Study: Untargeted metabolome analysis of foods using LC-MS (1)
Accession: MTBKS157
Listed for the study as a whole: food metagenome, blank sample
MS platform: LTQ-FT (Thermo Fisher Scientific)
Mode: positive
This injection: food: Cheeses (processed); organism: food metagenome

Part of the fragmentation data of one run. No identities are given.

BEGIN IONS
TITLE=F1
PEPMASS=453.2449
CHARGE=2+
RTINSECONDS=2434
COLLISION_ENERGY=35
166.0539 11
216.1134 6
226.0747 12
244.1629 27
322.2484 31
358.1855 7
362.3785 9
370.8661 77
430.9391 7
435.5016 53
436.5068 25
444.8090 100
471.2435 20
548.4429 16
567.3213 7
584.2867 16
662.5240 89
663.4955 32
740.5076 63
741.5300 21
801.4846 15
802.5281 9
END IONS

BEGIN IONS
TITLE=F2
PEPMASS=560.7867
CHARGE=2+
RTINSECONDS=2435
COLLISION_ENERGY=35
316.1591 15
333.2316 7
403.4881 9
477.0247 100
477.9723 7
480.3046 11
525.3640 27
526.0035 16
542.2728 7
552.1212 12
641.3776 17
788.4088 15
789.4531 7
805.4713 98
806.5340 36
807.6088 11
845.4378 12
846.4739 6
952.6159 29
953.6316 13
973.5499 15
974.6279 8
END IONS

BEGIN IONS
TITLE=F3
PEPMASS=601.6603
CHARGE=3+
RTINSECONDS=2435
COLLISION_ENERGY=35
545.2767 100
546.5715 2
568.7980 1
695.2325 2
817.0729 31
817.6731 25
END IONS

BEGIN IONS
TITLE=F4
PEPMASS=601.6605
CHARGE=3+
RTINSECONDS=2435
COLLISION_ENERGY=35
545.1451 100
568.7144 1
694.9385 2
817.1429 55
END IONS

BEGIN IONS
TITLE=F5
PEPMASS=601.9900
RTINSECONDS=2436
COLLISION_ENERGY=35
545.2460 100
546.7852 1
568.9691 1
END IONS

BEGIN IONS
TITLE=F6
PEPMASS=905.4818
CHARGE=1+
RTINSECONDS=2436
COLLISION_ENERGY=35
341.1380 3
358.1151 4
471.2742 10
515.4146 4
522.3239 4
549.4009 3
550.3282 4
584.2849 4
645.4694 7
646.4636 5
662.4669 57
663.5712 26
723.6204 5
740.4708 17
741.4751 17
758.5387 54
759.6120 25
791.6567 3
870.5263 8
871.5320 9
888.4684 100
889.5438 54
END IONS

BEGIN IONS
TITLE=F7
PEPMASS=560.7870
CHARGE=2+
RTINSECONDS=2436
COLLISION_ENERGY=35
316.1389 18
333.2143 6
477.0139 100
480.3241 10
525.2968 17
525.9856 14
542.3145 5
552.1505 11
579.4811 6
641.3461 12
658.4560 5
788.3569 11
789.4188 5
805.4808 85
806.4987 35
807.5960 10
845.4035 10
952.5333 21
953.4695 11
954.6037 6
973.5467 10
974.6978 7
END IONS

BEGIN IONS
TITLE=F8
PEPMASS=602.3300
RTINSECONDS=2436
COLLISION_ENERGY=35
545.3406 100
547.5530 1
END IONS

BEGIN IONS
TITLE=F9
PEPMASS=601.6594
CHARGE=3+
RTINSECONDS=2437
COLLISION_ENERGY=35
545.2261 100
546.2065 4
568.8791 2
695.2189 3
817.2479 58
818.2842 2
END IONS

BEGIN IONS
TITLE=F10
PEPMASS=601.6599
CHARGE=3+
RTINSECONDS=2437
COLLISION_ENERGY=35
545.1280 100
546.3735 2
547.5374 1
568.8914 1
695.1868 3
817.1193 53
END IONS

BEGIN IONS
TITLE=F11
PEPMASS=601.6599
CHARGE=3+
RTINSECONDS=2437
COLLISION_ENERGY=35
545.2838 100
546.9796 1
695.1785 1
817.2666 43
818.0846 7
END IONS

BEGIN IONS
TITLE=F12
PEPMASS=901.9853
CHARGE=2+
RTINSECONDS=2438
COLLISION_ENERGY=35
629.7490 5
686.2498 4
687.0030 4
695.0427 14
695.6812 6
751.7614 13
771.8904 3
772.5995 3
808.6509 17
817.2399 100
818.1353 9
836.6867 11
852.7877 6
887.4924 2
1063.6779 6
1257.7139 3
1258.8726 4
1329.7618 3
1371.7725 3
1388.7501 12
1389.7800 8
1428.7251 3
END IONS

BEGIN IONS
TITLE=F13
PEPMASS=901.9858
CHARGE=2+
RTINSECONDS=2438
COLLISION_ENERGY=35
602.3539 2
629.6599 4
686.3337 5
687.2347 2
695.1281 21
751.4926 8
752.1818 4
772.2257 3
808.3477 10
809.0850 3
817.1721 100
836.5987 8
852.4857 4
887.4330 3
1063.6721 5
1257.6311 4
1258.7454 3
1329.7758 4
1371.6925 2
1388.7906 15
1389.8119 4
1428.7537 4
END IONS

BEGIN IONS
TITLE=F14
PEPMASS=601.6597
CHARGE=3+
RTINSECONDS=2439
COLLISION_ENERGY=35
545.3419 100
546.6358 2
568.9996 1
695.1826 2
817.0156 26
817.6309 28
END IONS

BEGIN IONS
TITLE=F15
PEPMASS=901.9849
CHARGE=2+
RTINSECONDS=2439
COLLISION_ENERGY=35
629.6650 5
686.3138 3
687.2479 4
695.2264 21
715.0482 3
751.6740 14
772.2665 4
808.6876 14
817.2531 100
818.1102 8
836.7841 12
852.5266 4
853.1452 2
916.4809 3
1063.5557 5
1257.9072 3
1258.8594 3
1329.7579 3
1388.7927 12
1389.7889 8
1428.8079 3
1429.6752 3
END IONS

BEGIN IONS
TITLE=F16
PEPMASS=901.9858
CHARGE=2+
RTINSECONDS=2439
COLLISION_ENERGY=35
629.7226 4
686.2687 3
686.9843 3
695.2275 19
715.1006 4
751.4456 7
752.1396 6
772.1715 5
808.3729 11
809.1260 3
817.1609 100
836.6711 9
845.5970 3
852.7004 7
1063.5844 6
1162.7607 2
1257.7102 4
1258.6703 3
1329.7565 3
1388.7472 14
1389.8611 5
1428.7177 3
END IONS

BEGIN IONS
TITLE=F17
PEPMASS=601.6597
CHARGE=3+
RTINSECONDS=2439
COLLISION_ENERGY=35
545.3951 100
547.5941 2
568.9384 1
695.2420 1
817.2867 44
818.1817 12
END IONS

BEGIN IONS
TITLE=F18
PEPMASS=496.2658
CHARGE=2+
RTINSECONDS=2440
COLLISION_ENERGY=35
168.9160 7
245.0441 4
288.1740 2
316.1713 12
338.8263 3
351.3154 2
352.2306 1
412.4670 100
413.8611 2
450.3347 4
460.9831 55
461.8636 2
487.6725 4
579.5333 4
580.4884 1
641.4478 4
676.4374 100
677.5351 23
788.5616 2
823.4871 41
824.5043 20
920.4990 3
END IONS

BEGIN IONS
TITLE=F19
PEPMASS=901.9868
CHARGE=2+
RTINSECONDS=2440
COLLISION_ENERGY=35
629.7255 3
686.3554 5
694.9490 12
695.6348 7
715.1144 3
740.3265 2
743.0401 3
751.7010 14
771.9814 3
808.4407 8
817.1767 100
836.7383 13
845.6736 4
852.7239 6
887.5049 3
1063.6287 7
1257.6956 4
1258.7043 3
1329.6659 3
1388.7399 13
1389.8824 5
1428.8473 3
END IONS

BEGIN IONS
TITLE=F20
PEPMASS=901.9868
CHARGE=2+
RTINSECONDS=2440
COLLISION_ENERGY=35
629.8129 5
686.2333 6
687.1384 5
695.2521 40
740.4418 4
751.7045 24
772.1498 11
808.3782 19
809.1837 6
816.9682 100
817.6312 93
836.5659 11
837.1810 8
852.5297 6
853.3113 4
1063.7069 9
1257.7163 4
1329.7365 6
1388.8241 18
1389.8062 11
1428.8009 4
1429.9010 5
END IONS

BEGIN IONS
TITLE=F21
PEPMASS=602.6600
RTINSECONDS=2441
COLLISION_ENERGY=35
545.4088 100
546.9673 2
END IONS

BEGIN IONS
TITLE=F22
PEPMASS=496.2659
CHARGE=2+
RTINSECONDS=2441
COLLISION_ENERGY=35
168.9441 5
245.1824 3
316.1490 12
317.1057 2
338.9180 5
351.2681 3
412.3899 100
413.4771 2
450.2993 3
461.0339 65
461.9322 2
542.2889 2
579.3525 3
641.4929 2
676.4368 88
677.4874 30
788.4368 4
789.5076 2
823.5052 53
824.5649 21
845.5078 2
920.5427 2
END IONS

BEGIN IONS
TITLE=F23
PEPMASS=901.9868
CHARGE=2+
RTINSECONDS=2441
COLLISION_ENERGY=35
629.5058 3
630.2997 3
686.3412 4
687.2740 5
694.9828 10
695.6027 11
751.7396 12
771.9456 3
808.1655 5
808.9324 8
817.2609 100
818.1450 17
836.5663 7
837.2658 9
852.7729 5
893.4449 3
1063.6077 5
1257.6694 3
1258.7195 4
1388.7531 9
1389.8146 7
1390.7584 3
END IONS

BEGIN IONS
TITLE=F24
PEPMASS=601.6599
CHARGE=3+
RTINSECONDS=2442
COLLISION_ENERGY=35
545.3931 100
546.8143 2
569.0778 1
695.1149 1
817.2875 44
818.1541 11
END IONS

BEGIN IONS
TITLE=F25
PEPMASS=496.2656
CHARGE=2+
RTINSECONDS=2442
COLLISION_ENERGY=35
169.0681 5
217.1062 2
245.0573 7
246.3531 2
316.1116 17
338.7942 4
351.1722 2
412.4653 91
450.3118 5
461.0250 71
487.4990 2
542.2917 2
579.3784 4
641.1399 2
658.6365 2
676.4633 100
677.5020 37
788.3896 3
789.5103 2
823.4722 57
824.6441 22
920.6721 2
END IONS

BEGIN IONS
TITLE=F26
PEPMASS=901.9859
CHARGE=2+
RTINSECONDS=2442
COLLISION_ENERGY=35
629.7797 5
686.5875 5
695.2321 20
696.1005 4
715.1674 3
751.7606 13
772.3450 5
808.3753 10
809.0516 7
817.3021 100
818.1559 24
836.7254 10
837.4886 4
845.5886 3
852.7911 8
1063.5927 4
1064.6658 3
1257.7678 3
1329.6251 3
1388.7328 9
1389.7336 7
1390.7662 4
END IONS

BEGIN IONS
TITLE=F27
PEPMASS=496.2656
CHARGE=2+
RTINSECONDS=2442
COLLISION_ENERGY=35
168.8851 5
245.2209 6
316.1497 16
317.1728 2
338.8754 5
351.3632 2
412.4366 100
413.3391 5
450.3911 3
461.0664 50
461.9189 3
542.2681 2
579.4030 5
641.3220 3
659.5020 2
676.4271 95
677.4610 29
678.4860 4
823.4912 37
824.5290 19
825.5855 3
845.5073 2
END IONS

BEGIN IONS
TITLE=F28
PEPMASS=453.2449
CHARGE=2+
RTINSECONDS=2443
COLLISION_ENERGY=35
166.0868 11
244.0471 21
322.2389 25
323.3045 10
362.5013 15
371.1229 71
371.8706 11
435.6256 26
436.6837 36
445.1490 100
445.8929 14
471.1294 15
548.5651 11
549.4387 11
585.2964 13
662.6235 34
663.5555 66
664.5012 13
740.6663 26
741.5471 55
742.4926 11
802.4948 14
END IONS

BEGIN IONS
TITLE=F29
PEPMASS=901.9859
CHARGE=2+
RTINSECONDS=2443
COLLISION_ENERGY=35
630.1016 3
686.3615 4
687.3426 5
695.2119 18
696.0709 3
751.7401 12
752.6778 3
772.1817 5
808.3712 9
809.0369 6
817.3116 100
818.1784 17
836.4680 4
837.2667 8
852.7255 4
887.4684 3
893.6070 3
1063.5322 4
1064.7261 3
1257.7607 3
1388.7662 10
1389.8292 8
END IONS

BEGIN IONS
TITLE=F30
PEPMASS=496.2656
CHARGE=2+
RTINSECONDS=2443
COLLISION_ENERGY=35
168.9742 5
244.9581 3
316.0903 12
338.9877 5
351.3170 4
412.4649 100
413.3970 2
450.2556 3
461.0453 47
461.9863 3
487.8153 3
542.2939 2
579.4157 3
641.4197 2
676.4377 68
677.4704 28
678.4913 3
788.5742 2
823.4562 34
824.4971 17
825.5164 4
863.4187 1
END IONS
